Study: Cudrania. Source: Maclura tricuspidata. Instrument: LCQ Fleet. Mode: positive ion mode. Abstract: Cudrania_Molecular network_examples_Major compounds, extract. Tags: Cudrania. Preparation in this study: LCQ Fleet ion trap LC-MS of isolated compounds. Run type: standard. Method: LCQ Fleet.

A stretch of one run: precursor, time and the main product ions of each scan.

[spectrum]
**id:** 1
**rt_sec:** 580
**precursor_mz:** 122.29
#mass|Relative
80.78|22
89.99|3
101.93|79
103.98|7
104.97|4
110.61|100
122.06|9

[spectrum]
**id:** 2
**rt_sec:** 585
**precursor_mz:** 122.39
#mass|Relative
80.80|8
101.85|100
103.91|5
110.17|31
110.78|98
122.16|9

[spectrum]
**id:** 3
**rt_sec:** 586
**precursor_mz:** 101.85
#mass|Relative
90.36|100
99.19|52
101.85|5

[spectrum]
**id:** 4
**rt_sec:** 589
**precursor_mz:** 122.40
#mass|Relative
80.79|6
101.92|100
103.94|3
109.99|18
110.72|100
122.10|6

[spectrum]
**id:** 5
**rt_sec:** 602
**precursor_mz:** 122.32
#mass|Relative
78.77|3
80.71|21
101.86|96
103.89|8
104.84|4
110.05|16
110.71|100
122.05|11

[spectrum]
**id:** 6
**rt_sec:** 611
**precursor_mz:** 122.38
#mass|Relative
80.79|8
101.89|89
103.94|4
109.91|17
110.71|100
122.16|5

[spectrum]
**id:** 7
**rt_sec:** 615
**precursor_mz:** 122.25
#mass|Relative
78.82|4
80.82|22
89.82|3
101.85|58
103.86|10
104.95|4
110.62|100
122.13|15

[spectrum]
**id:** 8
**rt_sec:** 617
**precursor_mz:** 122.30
#mass|Relative
80.72|19
101.83|77
103.92|5
104.91|4
110.63|100
121.97|9

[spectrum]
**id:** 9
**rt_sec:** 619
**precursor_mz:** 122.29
#mass|Relative
80.78|30
101.89|85
103.98|12
105.01|4
110.55|100
122.16|11

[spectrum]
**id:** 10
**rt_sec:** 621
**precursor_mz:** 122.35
#mass|Relative
80.79|13
101.85|100
103.93|5
104.87|3
110.15|42
110.79|93
122.11|10

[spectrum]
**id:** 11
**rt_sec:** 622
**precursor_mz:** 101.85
#mass|Relative
90.32|100
99.25|59

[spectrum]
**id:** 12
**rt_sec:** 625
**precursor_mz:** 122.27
#mass|Relative
80.73|21
89.97|4
101.90|76
103.99|7
104.90|4
110.50|100
122.02|13

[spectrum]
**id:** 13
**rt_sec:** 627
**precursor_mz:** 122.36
#mass|Relative
80.79|11
101.89|87
103.86|4
109.89|14
110.61|100
122.19|8

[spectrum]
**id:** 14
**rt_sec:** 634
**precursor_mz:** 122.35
#mass|Relative
80.81|12
101.88|95
104.05|6
109.93|17
110.72|100
122.14|8

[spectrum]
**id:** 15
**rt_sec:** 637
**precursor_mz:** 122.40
#mass|Relative
80.81|9
101.87|96
109.84|10
110.70|100
122.17|5

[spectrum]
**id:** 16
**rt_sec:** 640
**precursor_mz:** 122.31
#mass|Relative
80.78|17
101.89|86
103.95|8
104.91|4
110.09|32
110.75|100
122.07|10

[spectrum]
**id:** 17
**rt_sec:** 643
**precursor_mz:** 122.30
#mass|Relative
78.90|3
80.81|25
89.95|3
101.91|100
103.94|9
104.88|4
110.00|25
110.67|96
122.08|13

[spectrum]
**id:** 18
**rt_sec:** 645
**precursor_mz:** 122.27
#mass|Relative
80.80|35
89.89|5
101.89|95
103.91|19
104.94|6
110.59|100
122.03|11

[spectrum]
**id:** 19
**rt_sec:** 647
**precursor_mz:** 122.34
#mass|Relative
80.80|10
101.89|71
103.95|4
110.55|100
122.18|6

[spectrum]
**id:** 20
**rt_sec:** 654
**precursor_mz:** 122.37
#mass|Relative
80.72|9
101.83|96
103.96|5
109.99|17
110.63|100
122.13|6

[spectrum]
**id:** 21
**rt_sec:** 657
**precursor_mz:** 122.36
#mass|Relative
80.82|14
101.92|100
104.00|5
104.89|3
110.16|45
110.79|93
122.16|9

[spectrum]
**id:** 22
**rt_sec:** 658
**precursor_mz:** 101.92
#mass|Relative
81.46|4
90.33|100
99.15|54
101.89|3

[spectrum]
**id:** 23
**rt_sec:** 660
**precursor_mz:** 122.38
#mass|Relative
80.74|8
101.84|100
110.08|27
110.77|94
122.19|8

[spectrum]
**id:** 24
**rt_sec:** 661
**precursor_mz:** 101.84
#mass|Relative
90.31|100
99.21|60

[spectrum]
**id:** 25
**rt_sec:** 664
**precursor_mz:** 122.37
#mass|Relative
80.69|15
101.90|100
103.96|3
104.91|3
110.14|37
110.80|90
122.13|10

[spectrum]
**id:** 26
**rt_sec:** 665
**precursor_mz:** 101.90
#mass|Relative
81.46|5
90.33|100
99.17|60

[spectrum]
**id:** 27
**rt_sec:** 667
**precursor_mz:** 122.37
#mass|Relative
80.76|11
101.91|100
103.94|5
110.14|31
110.79|84
122.25|8

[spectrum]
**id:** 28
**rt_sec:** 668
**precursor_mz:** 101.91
#mass|Relative
90.32|100
99.25|38

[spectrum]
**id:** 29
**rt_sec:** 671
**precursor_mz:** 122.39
#mass|Relative
80.75|11
101.83|100
103.94|4
110.08|27
110.74|86
122.14|6

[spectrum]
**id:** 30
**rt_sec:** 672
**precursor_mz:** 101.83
#mass|Relative
90.34|100
99.24|49

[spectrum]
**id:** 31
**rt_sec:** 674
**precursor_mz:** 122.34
#mass|Relative
80.82|13
101.90|97
103.97|5
110.02|21
110.74|100
122.16|6

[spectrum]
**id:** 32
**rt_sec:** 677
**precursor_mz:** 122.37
#mass|Relative
80.83|12
101.94|81
103.99|4
110.60|100
122.11|8

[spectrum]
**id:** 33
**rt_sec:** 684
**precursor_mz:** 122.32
#mass|Relative
80.79|16
101.86|100
103.96|9
104.94|4
109.13|4
110.12|26
110.76|96
122.12|9

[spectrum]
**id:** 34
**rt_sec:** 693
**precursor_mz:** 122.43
#mass|Relative
80.81|6
101.88|100
110.12|30
110.74|100
122.26|9

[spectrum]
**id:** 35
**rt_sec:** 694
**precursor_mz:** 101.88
#mass|Relative
81.42|5
90.33|100
98.58|6
99.27|41
101.88|3

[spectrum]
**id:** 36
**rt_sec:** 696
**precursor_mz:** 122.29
#mass|Relative
78.91|4
80.83|27
89.94|3
101.93|75
103.95|11
104.95|4
110.57|100
122.01|11

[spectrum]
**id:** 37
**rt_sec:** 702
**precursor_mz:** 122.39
#mass|Relative
80.80|9
101.89|97
110.05|15
110.74|100
122.15|6

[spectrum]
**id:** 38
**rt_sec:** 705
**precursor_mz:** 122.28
#mass|Relative
80.81|26
101.90|79
103.92|7
104.93|3
110.58|100
122.19|10

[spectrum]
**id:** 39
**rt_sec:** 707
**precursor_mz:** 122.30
#mass|Relative
80.69|16
101.95|82
103.93|5
110.59|100
122.16|10

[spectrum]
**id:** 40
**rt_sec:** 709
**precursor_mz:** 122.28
#mass|Relative
80.82|33
101.90|78
103.95|10
104.92|4
110.65|100
119.55|3
121.99|9

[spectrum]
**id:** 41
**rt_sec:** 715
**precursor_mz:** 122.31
#mass|Relative
80.82|20
101.90|86
103.98|7
104.97|4
109.97|24
110.71|100
122.19|5

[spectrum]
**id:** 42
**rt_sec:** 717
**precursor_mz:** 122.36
#mass|Relative
80.76|12
101.83|100
103.90|4
110.15|35
110.79|91
122.13|7

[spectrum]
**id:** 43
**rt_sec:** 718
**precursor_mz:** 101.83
#mass|Relative
81.35|8
90.32|100
99.25|57

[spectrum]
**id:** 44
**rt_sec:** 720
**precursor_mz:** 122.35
#mass|Relative
80.77|15
101.90|91
103.93|4
109.97|16
110.73|100
122.21|6

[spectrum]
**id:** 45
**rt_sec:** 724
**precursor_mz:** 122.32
#mass|Relative
80.70|17
101.89|98
103.94|5
104.92|3
110.06|28
110.75|100
122.17|8

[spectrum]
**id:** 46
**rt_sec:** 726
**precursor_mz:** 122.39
#mass|Relative
80.82|9
101.90|96
103.98|4
109.98|20
110.62|100
122.18|6

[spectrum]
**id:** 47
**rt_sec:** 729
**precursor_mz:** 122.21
#mass|Relative
78.85|7
80.77|100
89.96|4
93.95|5
101.91|49
103.87|26
105.00|18
109.76|19
110.72|66
119.14|4
122.05|38

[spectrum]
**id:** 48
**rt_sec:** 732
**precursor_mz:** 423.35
#mass|Relative
295.16|5
349.30|4
351.27|100
367.25|41
405.35|14

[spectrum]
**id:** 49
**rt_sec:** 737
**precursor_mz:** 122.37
#mass|Relative
80.79|10
101.89|82
103.93|5
110.55|100
122.21|7

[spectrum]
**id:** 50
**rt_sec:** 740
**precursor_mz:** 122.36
#mass|Relative
80.73|15
101.93|91
103.94|5
109.85|15
110.70|100
122.08|8

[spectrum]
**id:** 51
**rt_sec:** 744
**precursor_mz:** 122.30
#mass|Relative
80.80|20
101.80|80
103.96|5
104.90|3
110.54|100
122.18|7

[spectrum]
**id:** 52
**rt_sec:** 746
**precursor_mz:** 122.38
#mass|Relative
80.80|11
101.89|98
103.99|4
109.91|21
110.73|100
122.11|7

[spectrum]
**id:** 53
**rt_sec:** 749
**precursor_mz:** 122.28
#mass|Relative
80.81|45
93.90|3
101.84|100
103.97|19
104.92|4
110.12|49
110.79|98
122.06|13

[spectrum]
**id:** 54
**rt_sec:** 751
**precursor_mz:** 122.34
#mass|Relative
80.75|15
101.90|83
110.54|100
122.10|6

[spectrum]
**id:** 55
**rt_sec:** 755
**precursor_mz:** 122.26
#mass|Relative
80.80|54
93.73|3
101.89|75
103.97|20
104.96|9
110.65|100
119.14|4
122.14|29

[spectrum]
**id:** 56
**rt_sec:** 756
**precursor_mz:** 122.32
#mass|Relative
80.81|21
101.84|93
103.94|7
104.92|3
109.89|9
110.72|100
122.12|7

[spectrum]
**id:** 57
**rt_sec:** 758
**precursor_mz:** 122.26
#mass|Relative
80.82|63
89.95|6
93.98|4
101.84|89
103.94|16
104.86|7
106.82|4
110.59|100
118.91|4
122.25|14

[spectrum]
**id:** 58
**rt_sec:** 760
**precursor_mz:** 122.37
#mass|Relative
80.81|11
101.81|74
103.98|3
110.56|100
122.16|7

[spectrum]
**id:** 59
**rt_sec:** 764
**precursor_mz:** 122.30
#mass|Relative
80.79|26
101.84|86
103.92|5
104.91|3
110.53|100
122.19|6

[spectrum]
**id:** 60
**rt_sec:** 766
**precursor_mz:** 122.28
#mass|Relative
78.94|4
80.81|35
89.92|3
101.94|100
103.98|11
104.89|8
110.03|18
110.70|96
122.14|8

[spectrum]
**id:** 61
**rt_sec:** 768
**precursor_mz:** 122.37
#mass|Relative
80.83|12
101.90|82
110.55|100
122.19|6

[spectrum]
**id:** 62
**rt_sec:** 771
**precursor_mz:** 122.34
#mass|Relative
80.75|13
101.88|76
103.95|3
110.56|100
122.17|9

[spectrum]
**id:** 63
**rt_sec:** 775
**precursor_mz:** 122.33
#mass|Relative
80.77|25
101.92|73
104.00|4
104.84|3
110.56|100
122.17|8
